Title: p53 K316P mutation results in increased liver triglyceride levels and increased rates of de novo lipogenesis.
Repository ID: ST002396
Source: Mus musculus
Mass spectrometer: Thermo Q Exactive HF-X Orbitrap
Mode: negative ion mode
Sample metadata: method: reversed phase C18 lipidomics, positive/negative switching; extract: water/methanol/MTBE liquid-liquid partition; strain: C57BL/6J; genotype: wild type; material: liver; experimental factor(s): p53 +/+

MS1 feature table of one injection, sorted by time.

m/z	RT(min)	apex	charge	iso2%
327.0059	17.40	1.3e5	-	-
708.6528	17.40	1.3e5	-	-
363.0066	17.40	1.1e5	-	-
791.5442	17.40	1.1e5	-	-
1824.2423	17.42	1.7e5	-	-
463.0016	17.42	1.4e5	-	-
416.9980	17.42	1.2e5	-	-
382.9950	17.42	1.2e5	-	-
324.9910	17.42	8.7e4	-	-
669.0517	17.44	1.9e5	-	-
977.6515	17.44	1.7e5	-	-
889.6018	17.44	1.7e5	-	-
310.1781	17.44	9.3e4	-	-
353.0044	17.47	1.3e5	-	-
297.2436	17.47	1.2e5	-	-
370.9946	17.47	1.0e5	-	-
385.0096	17.49	1.1e5	-	-
218.7223	17.51	2.0e5	-	-
835.5343	17.53	1.3e5	-	-
395.0129	17.53	8.6e4	-	-
656.8865	17.56	1.3e5	-	-
298.9942	17.56	7.5e4	-	-
391.0009	17.58	1.4e5	-	-
358.9945	17.58	1.2e5	-	-
646.8584	17.58	1.0e5	-	-
495.0069	17.58	1.0e5	-	-
588.8989	17.60	2.7e5	-	-
452.0371	17.60	2.0e5	-	-
341.0040	17.60	1.3e5	-	-
724.8748	17.60	1.1e5	-	-
520.9109	17.62	2.0e5	-	-
384.9361	17.62	1.6e5	-	-
1185.8347	17.67	1.5e5	-	-
316.9484	17.69	1.7e5	-	-
452.9236	17.71	2.0e5	-	-
525.0180	17.71	2.0e5	-	-
300.9916	17.71	8.6e4	-	-
257.0043	17.75	8.0e4	-	-
249.9784	17.77	1.2e5	-	-
304.9840	17.77	1.2e5	-	-
248.9605	17.79	1.2e5	-	-
455.0141	17.79	8.7e4	-	-
284.0203	17.81	1.0e5	-	-
501.0163	17.81	1.0e5	-	-
372.9914	17.81	9.9e4	-	-
454.0366	17.81	9.4e4	-	-
864.5210	17.85	1.6e5	-	-
683.0433	17.85	1.0e5	-	-
405.0168	17.87	8.3e4	-	-
862.5910	17.89	3.6e5	1	-
1201.8393	17.89	2.1e5	-	-
495.0081	17.89	9.8e4	-	-
302.2196	17.91	2.3e5	-	-
331.0218	17.91	1.1e5	-	-
268.9856	17.91	1.0e5	-	-
423.0075	17.93	1.1e5	-	-
382.9952	17.97	8.6e4	-	-
264.9906	17.97	8.3e4	-	-
1216.8304	17.99	1.4e5	-	-
250.9948	17.99	6.8e4	-	-
1075.0742	18.01	1.3e5	-	-
498.0422	18.03	9.3e4	-	-
218.7300	18.06	1.2e5	-	-
802.5620	18.08	6.0e5	1	-
826.5619	18.08	4.6e5	1	-
863.5458	18.08	4.2e5	-	-
766.5412	18.08	4.0e5	-	-
235.9260	18.08	3.9e5	-	-
742.5410	18.08	3.1e5	-	-
850.5626	18.08	2.9e5	1	-
231.9314	18.08	2.2e5	-	-
249.9782	18.08	2.0e5	-	-
762.5085	18.08	1.9e5	-	-
1228.8293	18.08	1.3e5	-	-
370.9942	18.08	9.9e4	-	-
327.0054	18.12	9.5e4	-	-
863.6075	18.14	1.9e5	-	-
297.2439	18.14	7.6e4	-	-
218.7247	18.16	3.1e5	-	-
581.0508	18.16	9.4e4	-	-
514.9956	18.16	9.0e4	-	-
1198.8192	18.18	1.1e5	-	-
861.6182	18.18	1.1e5	-	-
454.0362	18.20	9.1e4	-	-
305.0226	18.23	1.4e5	-	-
525.0182	18.23	1.0e5	-	-
863.5043	18.26	2.9e5	-	-
810.5305	18.26	1.0e5	-	-
862.5267	18.28	1.6e5	-	-
683.0453	18.28	1.3e5	-	-
910.0405	18.32	9.6e4	-	-
863.5921	18.38	1.7e5	-	-
651.0571	18.38	1.1e5	-	-
861.6001	18.38	1.1e5	-	-
660.9885	18.38	1.1e5	-	-
219.8451	18.42	1.2e5	-	-
316.9852	18.42	7.3e4	-	-
648.0468	18.43	1.2e5	-	-
863.5281	18.46	4.7e5	-	-
391.0012	18.46	1.0e5	-	-
861.6243	18.47	1.1e5	-	-
843.0649	18.55	1.7e5	-	-
1185.8338	18.55	1.4e5	-	-
286.9931	18.55	1.1e5	-	-
864.5302	18.56	1.6e5	-	-
497.0963	18.60	1.1e5	-	-
579.0524	18.62	9.7e4	-	-
347.0123	18.62	9.5e4	-	-
454.0367	18.62	8.5e4	-	-
863.5495	18.64	3.3e5	-	-
1051.0761	18.64	1.1e5	-	-
228.9472	18.64	7.4e4	-	-
542.0895	18.66	1.2e5	-	-
218.7237	18.70	2.6e5	-	-
327.0059	18.70	1.4e5	-	-
440.9995	18.72	8.8e4	-	-
258.0204	18.74	9.6e4	-	-
235.9260	18.76	5.3e5	-	-
309.1743	18.76	5.2e5	-	-
353.2006	18.76	3.4e5	-	-
863.6210	18.76	1.6e5	-	-
219.8452	18.76	1.3e5	-	-
1217.8327	18.76	1.1e5	-	-
697.4827	18.76	9.6e4	-	-
845.0741	18.78	1.6e5	-	-
1075.0735	18.78	1.3e5	-	-
218.7290	18.80	1.9e5	-	-
864.5493	18.80	1.2e5	-	-
542.0893	18.80	1.1e5	-	-
1216.8304	18.82	1.1e5	-	-
861.6138	18.84	1.2e5	-	-
350.9889	18.84	7.9e4	-	-
305.0227	18.86	9.2e4	-	-
432.9922	18.86	9.1e4	-	-
302.0307	18.87	1.2e5	-	-
1199.8221	18.87	1.1e5	-	-
862.5399	18.93	1.4e5	-	-
630.0432	18.97	1.2e5	-	-
347.0122	18.97	9.9e4	-	-
680.9854	18.97	7.8e4	-	-
1201.8401	18.98	1.3e5	-	-
581.0506	18.98	8.9e4	-	-
1051.0764	19.00	1.1e5	-	-
221.8423	19.00	9.0e4	-	-
802.5629	19.00	8.7e4	-	-
415.0015	19.00	8.3e4	-	-
236.9957	19.00	8.0e4	-	-
863.5541	19.02	3.3e5	-	-
235.9260	19.02	1.1e5	-	-
318.9823	19.02	7.2e4	-	-
266.9867	19.04	8.3e4	-	-
440.9997	19.06	8.5e4	-	-
862.6085	19.08	4.6e5	1	-
843.0645	19.08	1.4e5	-	-
1228.8296	19.08	1.2e5	-	-
660.9892	19.08	1.1e5	-	-
864.5167	19.08	1.1e5	-	-
284.0200	19.08	7.0e4	-	-
861.6047	19.09	1.2e5	-	-
327.0059	19.09	1.2e5	-	-
304.9144	19.09	1.1e5	-	-
218.7211	19.11	1.4e5	-	-
648.0462	19.11	1.2e5	-	-
228.9462	19.11	8.4e4	-	-
302.2071	19.15	1.8e5	-	-
302.2238	19.15	8.8e4	-	-
894.0452	19.20	1.2e5	-	-
1185.8328	19.20	1.0e5	-	-
630.0424	19.20	9.5e4	-	-
326.1880	19.20	7.9e4	-	-
864.5363	19.22	1.7e5	-	-
258.0204	19.22	1.5e5	-	-
802.5624	19.22	1.3e5	-	-
863.6277	19.22	1.2e5	-	-
379.0000	19.22	8.5e4	-	-
863.5523	19.24	3.5e5	-	-
1265.9798	19.30	1.2e5	-	-
862.6087	19.31	4.6e5	-	-
863.5005	19.31	2.2e5	-	-
305.0228	19.31	1.0e5	-	-
267.1439	19.33	9.8e4	-	-
391.0004	19.35	8.3e4	-	-
497.0958	19.37	7.7e4	-	-
242.9863	19.37	7.7e4	-	-
861.6154	19.39	1.0e5	-	-
864.5470	19.40	1.5e5	-	-
1075.0748	19.40	1.2e5	-	-
236.9956	19.40	6.8e4	-	-
441.2537	19.42	1.0e5	-	-
1229.8353	19.42	9.4e4	-	-
312.1724	19.46	9.6e4	-	-
692.0500	19.46	8.0e4	-	-
338.9888	19.46	5.2e4	-	-
862.5865	19.48	3.8e5	1	-
454.0369	19.48	1.0e5	-	-
350.9887	19.48	9.6e4	-	-
651.0564	19.48	9.5e4	-	-
235.9262	19.50	9.4e4	-	-
258.0205	19.51	1.0e5	-	-
331.0222	19.51	9.8e4	-	-
862.5253	19.53	1.1e5	-	-
284.0204	19.53	6.4e4	-	-
455.0136	19.55	8.6e4	-	-
267.1443	19.55	8.3e4	-	-
1201.8394	19.57	1.3e5	-	-
894.0465	19.57	9.3e4	-	-
559.0381	19.59	1.0e5	-	-
332.9982	19.59	8.2e4	-	-
581.0530	19.63	8.8e4	-	-
525.0178	19.63	8.0e4	-	-
867.0818	19.63	6.4e4	-	-
408.9913	19.65	7.4e4	-	-
320.8867	19.66	9.5e4	-	-
254.9866	19.66	7.4e4	-	-
216.9892	19.68	6.8e4	-	-
863.5259	19.70	4.7e5	-	-
302.2198	19.70	1.7e5	-	-
1765.9470	19.70	8.9e4	-	-
1228.8322	19.70	7.4e4	-	-
863.6253	19.72	1.5e5	-	-
862.6334	19.75	2.8e5	-	-
236.9959	19.75	8.0e4	-	-
802.5636	19.77	8.9e4	-	-
680.9849	19.81	8.5e4	-	-
542.0895	19.86	1.3e5	-	-
442.0193	19.88	8.8e4	-	-
464.9984	19.88	7.2e4	-	-
1201.8383	19.90	1.2e5	-	-
